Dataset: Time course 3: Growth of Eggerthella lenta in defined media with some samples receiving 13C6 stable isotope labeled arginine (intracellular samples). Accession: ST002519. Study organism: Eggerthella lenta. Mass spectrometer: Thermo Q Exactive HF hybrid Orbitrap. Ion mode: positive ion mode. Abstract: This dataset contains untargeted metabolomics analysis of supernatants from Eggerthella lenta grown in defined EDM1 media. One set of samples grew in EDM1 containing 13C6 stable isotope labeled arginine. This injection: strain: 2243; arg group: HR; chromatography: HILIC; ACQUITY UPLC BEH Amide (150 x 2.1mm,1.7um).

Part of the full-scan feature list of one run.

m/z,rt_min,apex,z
159.0267,11.24,5.4e4,-
355.8561,11.24,4.7e4,-
214.1090,11.27,3.8e5,-
158.0192,11.27,7.2e4,-
196.1874,11.27,5.0e4,-
106.0499,11.27,4.9e4,-
155.1181,11.27,4.3e4,-
214.0671,11.28,2.6e5,-
214.1156,11.28,1.5e5,-
196.1656,11.29,3.6e5,-
231.1109,11.29,1.5e5,-
198.1813,11.30,1.4e5,-
196.1186,11.30,5.5e4,-
214.1508,11.31,1.9e5,-
61.0399,11.33,2.4e5,-
60.0446,11.34,5.0e5,-
86.0601,11.34,3.7e5,-
88.0758,11.34,2.6e5,-
214.1270,11.34,1.1e5,-
231.1304,11.34,9.3e4,-
78.0423,11.34,8.2e4,-
198.1970,11.34,7.3e4,-
196.1836,11.34,7.2e4,-
195.1237,11.34,4.9e4,-
200.1641,11.34,4.5e4,-
214.2106,11.36,5.4e4,-
119.0856,11.37,6.8e4,-
214.2042,11.37,6.6e4,-
219.0482,11.38,6.3e4,-
195.1224,11.39,5.1e4,-
106.0495,11.39,5.0e4,-
70.0653,11.40,2.4e5,-
198.1957,11.40,6.4e4,-
95.0493,11.41,6.6e5,-
214.1462,11.41,4.2e5,-
214.1123,11.41,2.9e5,-
215.1034,11.41,1.3e5,-
200.0742,11.41,6.3e4,-
118.0885,11.41,4.4e4,-
90.0551,11.42,6.3e5,-
215.1053,11.43,1.5e5,-
78.0423,11.44,8.1e4,-
195.1229,11.44,5.6e4,-
61.0399,11.46,2.5e5,-
70.0653,11.46,2.5e5,-
214.0308,11.47,4.0e5,-
214.0639,11.47,1.7e5,-
84.0445,11.47,1.4e5,-
159.0267,11.48,8.3e4,-
132.1046,11.48,8.0e4,-
123.0554,11.48,7.0e4,-
214.2058,11.48,6.2e4,-
73.0890,11.48,4.6e4,-
95.0492,11.49,7.0e5,-
214.0510,11.50,5.8e4,-
198.1770,11.51,2.4e5,-
214.0458,11.51,7.2e4,-
216.0734,11.51,5.7e4,-
214.1090,11.52,4.4e5,-
86.0601,11.52,4.3e5,-
74.0602,11.52,3.9e5,-
214.0348,11.52,3.0e5,-
214.1497,11.52,2.9e5,-
88.0758,11.52,2.7e5,-
84.0809,11.52,1.7e5,-
119.0695,11.52,1.6e5,-
119.0856,11.52,5.9e4,-
196.1212,11.52,5.5e4,-
215.0773,11.53,6.3e4,-
214.2041,11.53,6.3e4,-
78.0422,11.56,5.8e4,-
86.0601,11.58,4.0e5,-
214.0672,11.58,3.6e5,-
158.0232,11.58,1.4e5,-
214.1190,11.59,1.0e5,-
215.0806,11.60,1.1e5,-
95.0493,11.61,7.6e5,-
61.0399,11.61,2.5e5,-
196.1797,11.61,1.9e5,-
197.1684,11.61,8.4e4,-
196.2201,11.61,6.7e4,-
60.0446,11.62,5.1e5,-
86.0601,11.62,4.3e5,-
78.0423,11.62,6.2e4,-
159.0267,11.62,5.0e4,-
214.3123,11.62,4.8e4,-
215.1503,11.62,4.7e4,-
214.1515,11.63,1.3e5,-
119.0856,11.63,7.3e4,-
198.1814,11.65,1.3e5,-
197.1682,11.65,9.2e4,-
214.1299,11.65,8.4e4,-
198.1769,11.66,2.1e5,-
214.0634,11.66,1.9e5,-
214.1192,11.66,9.1e4,-
196.1885,11.66,6.2e4,-
198.1959,11.69,5.4e4,-
216.0810,11.70,1.3e5,-
214.0494,11.70,6.6e4,-
90.0551,11.71,6.2e5,-
70.0653,11.71,2.8e5,-
105.0700,11.71,2.1e5,-
228.2323,11.71,4.5e4,-
95.0493,11.72,7.5e5,-
60.0446,11.72,4.4e5,-
84.9598,11.72,3.1e5,-
113.9638,11.73,3.0e5,-
196.1803,11.73,1.8e5,-
198.1962,11.74,7.3e4,-
214.0705,11.75,4.8e5,-
214.0339,11.75,3.7e5,-
196.1524,11.75,8.3e4,-
159.0266,11.75,7.7e4,-
214.2106,11.75,6.8e4,-
214.1399,11.75,6.4e4,-
143.1181,11.75,4.5e4,-
88.0758,11.76,2.8e5,-
119.0856,11.76,9.0e4,-
200.1641,11.76,4.8e4,-
86.0601,11.77,4.5e5,-
70.0653,11.77,2.4e5,-
90.0551,11.78,6.1e5,-
74.0602,11.78,4.1e5,-
214.0296,11.78,3.3e5,-
61.0399,11.78,2.7e5,-
100.1122,11.78,1.5e5,-
214.0534,11.78,1.1e5,-
214.1241,11.78,1.1e5,-
215.1516,11.78,4.5e4,-
213.9737,11.79,6.2e4,-
215.0774,11.79,5.5e4,-
60.0446,11.82,4.7e5,-
113.9638,11.82,2.3e5,-
196.1796,11.82,1.9e5,-
231.1303,11.82,1.0e5,-
159.0266,11.82,5.7e4,-
70.0652,11.83,2.1e5,-
132.1045,11.84,8.0e4,-
214.0418,11.86,6.6e4,-
60.0446,11.88,4.4e5,-
119.0696,11.88,1.4e5,-
60.0446,11.91,4.2e5,-
198.1962,11.91,6.3e4,-
118.0685,11.91,4.4e4,-
95.0493,11.92,6.4e5,-
88.0758,11.94,2.4e5,-
78.0422,11.94,6.2e4,-
61.0399,11.95,3.3e5,-
214.0285,11.95,2.0e5,-
215.1051,11.95,1.1e5,-
196.1498,11.95,4.3e4,-
60.0446,11.97,4.6e5,-
88.0758,11.97,2.4e5,-
214.1260,11.99,7.6e4,-
